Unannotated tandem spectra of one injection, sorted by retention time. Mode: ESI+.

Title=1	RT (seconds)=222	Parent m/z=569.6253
#Peak m/z	norm. int.
175.119	6
211.144	6
212.141	5
213.124	3
230.150	6
255.145	100
256.148	10
270.124	13
272.172	17
298.117	4
327.165	3
441.224	4
527.261	5

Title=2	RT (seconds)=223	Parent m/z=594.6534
#Peak m/z	norm. int.
185.165	44
213.159	100
214.162	14
219.133	15
235.145	58
263.139	56
331.202	11
364.186	12
376.222	92
377.228	21
382.196	17
475.294	10
569.283	48
570.286	13

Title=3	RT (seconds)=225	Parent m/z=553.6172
#Peak m/z	norm. int.
166.087	19
231.113	44
232.116	7
249.160	3
259.108	6
277.118	100
277.154	20
278.122	13

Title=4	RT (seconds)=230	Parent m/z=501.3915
#Peak m/z	norm. int.
175.121	53
200.139	46
217.132	62
226.119	100
245.130	61
262.118	45
323.686	88
337.150	44
359.173	73
402.243	72
403.249	44
452.215	44
491.758	45
492.253	43

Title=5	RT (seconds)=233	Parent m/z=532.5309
#Peak m/z	norm. int.
213.090	32
229.119	25
233.128	28
240.143	43
251.115	37
268.141	84
269.144	42
286.152	56
322.190	32
350.177	30
385.220	100
403.223	24
435.242	25
530.270	47

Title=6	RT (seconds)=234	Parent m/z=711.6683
#Peak m/z	norm. int.
217.134	21
245.128	83
247.142	22
249.098	82
344.196	68
346.151	51
463.254	70
464.259	32
465.223	62
493.219	100
494.222	31
564.289	34
592.287	92
593.293	22

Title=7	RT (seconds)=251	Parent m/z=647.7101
#Peak m/z	norm. int.
233.166	17
241.082	25
242.187	17
260.197	100
261.160	12
261.199	16
360.156	42
361.157	13
388.149	81
389.153	32
407.265	54
473.239	26
474.241	12
488.572	11

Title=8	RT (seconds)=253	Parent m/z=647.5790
#Peak m/z	norm. int.
260.198	61
270.143	35
298.139	20
361.159	20
364.222	25
369.691	21
370.187	25
388.150	100
405.217	22
407.262	33
426.204	26
447.245	20
473.238	25
623.003	19

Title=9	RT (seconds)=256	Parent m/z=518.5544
#Peak m/z	norm. int.
147.114	15
231.113	94
232.116	7
242.187	12
245.131	6
259.107	23
260.197	100
261.200	11
270.181	7
294.180	9
344.199	6
372.191	10
407.265	9
408.267	5

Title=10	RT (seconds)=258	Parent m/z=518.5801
#Peak m/z	norm. int.
147.114	10
231.113	87
232.117	15
233.165	7
242.186	16
243.170	6
259.109	22
260.197	100
261.201	16
270.179	10
344.196	6
354.176	7
407.264	6
408.272	6

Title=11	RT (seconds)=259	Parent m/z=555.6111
#Peak m/z	norm. int.
173.091	4
185.164	7
213.121	10
213.159	23
221.132	5
238.120	5
243.135	5
244.130	100
245.132	14
256.130	5
312.227	5
324.225	5
326.169	5
343.197	17

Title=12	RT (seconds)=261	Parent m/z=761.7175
#Peak m/z	norm. int.
263.137	42
269.165	47
348.169	62
383.192	54
429.175	100
474.194	49
744.378	64
758.412	42
759.403	77

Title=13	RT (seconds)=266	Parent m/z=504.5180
#Peak m/z	norm. int.
173.092	41
183.149	9
185.129	11
203.082	16
211.145	11
223.106	17
245.092	100
245.128	12
246.095	21
260.196	32
286.140	10
320.160	33
357.210	9
392.218	14

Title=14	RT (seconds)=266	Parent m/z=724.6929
#Peak m/z	norm. int.
217.134	67
226.154	60
244.130	51
245.129	55
342.200	54
348.163	75
365.192	100
449.207	67
504.284	99
516.290	53
609.316	55
627.318	88
722.349	55
722.381	54

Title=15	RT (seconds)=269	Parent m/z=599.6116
#Peak m/z	norm. int.
203.139	16
229.155	9
244.129	7
268.165	7
284.087	28
351.167	9
369.177	100
370.178	24
397.171	79
398.174	23
452.319	8
482.260	18
510.255	16
597.370	22

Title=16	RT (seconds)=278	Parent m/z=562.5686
#Peak m/z	norm. int.
187.108	100
188.111	20
201.124	17
217.132	9
229.118	41
235.112	6
245.126	17
330.180	10
334.176	52
335.180	10
376.186	15
398.187	10
415.256	6
426.707	6

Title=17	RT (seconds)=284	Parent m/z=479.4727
#Peak m/z	norm. int.
217.155	19
218.157	5
219.149	6
233.165	6
234.165	3
235.108	100
236.111	14
247.143	3
261.161	4
263.102	69
264.106	11
362.170	7

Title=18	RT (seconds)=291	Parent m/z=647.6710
#Peak m/z	norm. int.
197.129	12
249.159	53
260.160	99
261.163	15
277.153	21
360.192	20
388.187	100
389.190	24
423.222	20
473.276	47
474.279	16
501.272	31
502.273	10
644.356	14

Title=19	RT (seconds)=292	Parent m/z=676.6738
#Peak m/z	norm. int.
223.108	15
230.078	4
233.164	5
258.145	5
313.115	10
341.109	86
342.111	14
408.187	10
426.198	100
427.201	20
428.203	3
454.192	40
455.194	10
601.258	3

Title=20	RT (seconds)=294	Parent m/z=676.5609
#Peak m/z	norm. int.
223.107	18
238.084	6
258.146	5
313.112	21
341.108	63
342.112	9
408.188	12
426.198	100
427.202	19
428.200	6
454.192	55
455.195	12
564.282	6
601.258	5

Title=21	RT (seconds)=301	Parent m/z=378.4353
#Peak m/z	norm. int.
219.150	100
220.152	15
229.155	4
231.170	19
232.174	4
247.145	13
248.148	6
372.207	7

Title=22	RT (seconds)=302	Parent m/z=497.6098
#Peak m/z	norm. int.
166.087	6
207.114	16
217.134	100
218.137	10
235.108	27
245.128	46
246.130	10
253.119	32
254.121	7
332.161	18
333.163	7
382.176	8
400.186	7
479.227	7

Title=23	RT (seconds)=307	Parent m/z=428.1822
#Peak m/z	norm. int.
166.086	4
176.071	3
189.101	6
199.183	4
217.097	4
218.082	16
235.108	100
236.111	11
263.100	4
313.154	4

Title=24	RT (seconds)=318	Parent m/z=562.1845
#Peak m/z	norm. int.
169.098	18
203.139	9
235.108	32
236.111	6
245.129	5
247.112	13
263.103	11
282.181	5
300.192	100
301.195	23
304.134	6
360.157	11
360.195	5
431.190	7

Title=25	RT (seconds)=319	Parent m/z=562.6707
#Peak m/z	norm. int.
169.098	13
203.140	8
233.127	5
235.107	32
236.113	5
247.110	9
261.123	5
263.102	11
282.183	7
300.192	100
301.194	14
304.131	6
360.153	9
431.189	5

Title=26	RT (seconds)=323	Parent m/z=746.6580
#Peak m/z	norm. int.
229.154	26
233.164	28
244.128	26
261.159	48
274.140	56
322.187	21
357.216	20
360.227	57
465.209	81
482.236	100
483.230	23
485.226	22
581.299	21
599.315	27

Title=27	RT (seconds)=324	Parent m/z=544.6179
#Peak m/z	norm. int.
173.093	100
174.094	9
197.129	12
217.132	12
225.123	7
245.129	10
298.178	4
313.155	5
320.160	50
321.162	7
372.191	7
408.195	4
475.288	4
525.755	3

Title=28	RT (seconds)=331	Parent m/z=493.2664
#Peak m/z	norm. int.
187.145	5
215.137	5
217.133	12
219.149	8
229.120	4
231.171	33
232.172	5
235.108	100
236.111	12
245.127	4
253.116	4
263.102	58
264.104	14
317.151	4

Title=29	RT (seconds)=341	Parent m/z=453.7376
#Peak m/z	norm. int.
183.150	22
197.129	13
211.144	34
212.149	5
227.174	9
229.155	100
230.157	12
245.186	10
251.152	6
258.159	5
279.149	5
324.229	9
342.239	35
343.242	6

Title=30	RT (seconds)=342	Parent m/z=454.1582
#Peak m/z	norm. int.
183.112	7
183.150	32
197.128	10
211.144	25
229.155	100
230.158	21
245.185	16
251.140	12
279.149	6
279.207	13
324.227	8
342.239	37
343.241	8
372.254	8

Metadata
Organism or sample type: Sorangium cellulosum
Acquired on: maXis 4G
Study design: Method development for SPL-MS2, a data acquisition approach for LC-MS2 of myxobacterial extracts, compared with standard auto-MS2. Two Sorangium cellulosum strains were grown in several media, and extracts pooled from three biological replicates were measured in technical triplicate, together with medium blanks.
Method: SPL-MS2
Medium: H medium
Extract: culture extract
Strain: So ceGT47
Study: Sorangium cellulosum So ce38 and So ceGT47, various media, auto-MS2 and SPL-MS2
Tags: myxobacteria, Sorangium cellulosum, SPL-MS2
